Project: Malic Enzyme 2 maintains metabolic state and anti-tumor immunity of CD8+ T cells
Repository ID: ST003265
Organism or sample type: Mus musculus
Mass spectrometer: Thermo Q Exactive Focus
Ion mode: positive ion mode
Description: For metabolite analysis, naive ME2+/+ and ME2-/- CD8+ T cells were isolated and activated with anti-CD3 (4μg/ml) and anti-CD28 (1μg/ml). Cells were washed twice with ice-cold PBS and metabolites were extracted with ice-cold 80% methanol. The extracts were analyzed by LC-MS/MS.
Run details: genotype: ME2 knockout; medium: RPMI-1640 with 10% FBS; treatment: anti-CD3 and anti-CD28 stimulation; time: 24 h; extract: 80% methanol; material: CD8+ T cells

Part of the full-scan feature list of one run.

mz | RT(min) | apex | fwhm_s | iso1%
617.532 | 15.03 | 1.9e6 | 7 | -
376.967 | 15.03 | 1.7e6 | 17 | -
486.447 | 15.03 | 1.4e6 | 5 | -
478.979 | 15.05 | 2.1e6 | 29 | -
268.936 | 15.05 | 2.0e6 | 8 | -
458.970 | 15.05 | 1.9e6 | 26 | -
748.949 | 15.05 | 1.3e6 | 4 | -
767.938 | 15.06 | 2.3e6 | 13 | -
445.487 | 15.06 | 2.0e6 | 5 | -
679.934 | 15.06 | 1.5e6 | 5 | -
550.921 | 15.06 | 1.4e6 | 6 | -
427.944 | 15.08 | 2.1e6 | 22 | -
521.928 | 15.08 | 1.9e6 | 9 | -
662.976 | 15.08 | 1.9e6 | 5 | -
458.945 | 15.08 | 1.9e6 | 12 | -
510.449 | 15.08 | 1.8e6 | 6 | -
814.459 | 15.08 | 1.7e6 | 7 | -
351.016 | 15.08 | 1.6e6 | 6 | -
76.777 | 15.08 | 8.8e5 | 7 | -
691.454 | 15.10 | 2.2e6 | 3 | -
815.002 | 15.10 | 2.0e6 | 9 | -
638.472 | 15.10 | 2.0e6 | 6 | -
847.992 | 15.10 | 1.9e6 | 7 | -
673.913 | 15.10 | 1.6e6 | 7 | -
727.939 | 15.10 | 1.6e6 | 19 | -
714.914 | 15.10 | 1.4e6 | 8 | -
768.439 | 15.10 | 9.1e5 | 5 | -
433.129 | 15.10 | 7.8e5 | 5 | -
269.994 | 15.12 | 2.3e6 | 29 | -
269.060 | 15.12 | 2.1e6 | 9 | -
855.460 | 15.12 | 1.9e6 | 16 | -
490.960 | 15.12 | 1.8e6 | 8 | -
597.512 | 15.12 | 1.7e6 | 6 | -
105.007 | 15.12 | 1.7e6 | 21 | -
725.490 | 15.12 | 1.6e6 | 8 | -
187.031 | 15.12 | 1.3e6 | 19 | -
272.006 | 15.12 | 1.2e6 | 5 | -
699.535 | 15.12 | 1.0e6 | 5 | -
645.936 | 15.14 | 1.8e6 | 25 | -
551.451 | 15.14 | 1.6e6 | 24 | -
925.479 | 15.14 | 1.1e6 | 6 | -
740.969 | 15.14 | 1.0e6 | 2 | -
809.942 | 15.16 | 1.5e6 | 7 | -
597.039 | 15.16 | 1.4e6 | 6 | -
754.999 | 15.18 | 1.1e6 | 5 | -
657.014 | 15.18 | 9.9e5 | 6 | -
742.484 | 15.18 | 6.8e5 | 2 | -
602.485 | 15.20 | 2.2e6 | 13 | -
457.467 | 15.20 | 1.9e6 | 14 | -
556.469 | 15.20 | 1.8e6 | 7 | -
186.960 | 15.20 | 1.3e6 | 34 | -
819.473 | 15.20 | 1.2e6 | 7 | -
569.494 | 15.20 | 9.2e5 | 5 | -
679.934 | 15.20 | 8.5e5 | 5 | -
739.983 | 15.20 | 7.9e5 | 2 | -
674.455 | 15.22 | 2.1e6 | 19 | -
294.964 | 15.22 | 1.8e6 | 19 | -
493.008 | 15.22 | 1.6e6 | 18 | -
982.977 | 15.22 | 1.3e6 | 10 | -
187.991 | 15.22 | 1.2e6 | 5 | -
579.929 | 15.23 | 2.2e6 | 5 | -
843.476 | 15.23 | 2.2e6 | 11 | -
742.968 | 15.23 | 1.4e6 | 35 | -
490.960 | 15.23 | 1.3e6 | 7 | -
740.535 | 15.23 | 1.0e6 | 2 | -
84.669 | 15.23 | 1.0e6 | 13 | -
740.968 | 15.23 | 6.3e5 | 2 | -
990.487 | 15.25 | 2.4e6 | 9 | -
754.009 | 15.25 | 2.3e6 | 14 | 64
918.014 | 15.25 | 2.2e6 | 6 | -
927.028 | 15.25 | 2.2e6 | 16 | -
929.996 | 15.25 | 2.2e6 | 16 | -
856.003 | 15.25 | 2.0e6 | 15 | -
269.060 | 15.25 | 1.9e6 | 7 | -
561.483 | 15.25 | 1.8e6 | 8 | -
972.945 | 15.25 | 1.8e6 | 22 | -
102.780 | 15.25 | 1.6e6 | 15 | -
848.494 | 15.25 | 1.5e6 | 8 | -
871.954 | 15.25 | 1.5e6 | 8 | -
741.639 | 15.25 | 8.1e5 | 3 | -
745.480 | 15.27 | 2.8e5 | 19 | -
888.994 | 15.27 | 2.3e6 | 10 | -
87.220 | 15.27 | 2.3e6 | 30 | -
786.983 | 15.27 | 2.3e6 | 26 | -
884.477 | 15.27 | 2.2e6 | 13 | -
897.004 | 15.27 | 2.1e6 | 11 | -
708.489 | 15.27 | 1.9e6 | 6 | -
744.979 | 15.27 | 1.8e6 | 21 | -
575.011 | 15.27 | 1.6e6 | 7 | -
436.012 | 15.27 | 1.5e6 | 9 | -
682.021 | 15.27 | 1.5e6 | 5 | -
959.016 | 15.27 | 1.3e6 | 9 | -
96.331 | 15.27 | 1.2e6 | 15 | -
814.459 | 15.27 | 1.1e6 | 5 | -
108.251 | 15.27 | 9.8e5 | 10 | -
803.021 | 15.29 | 2.3e6 | 7 | -
871.994 | 15.29 | 2.3e6 | 10 | -
830.007 | 15.29 | 2.2e6 | 13 | -
900.974 | 15.29 | 2.0e6 | 16 | -
520.482 | 15.29 | 2.0e6 | 9 | -
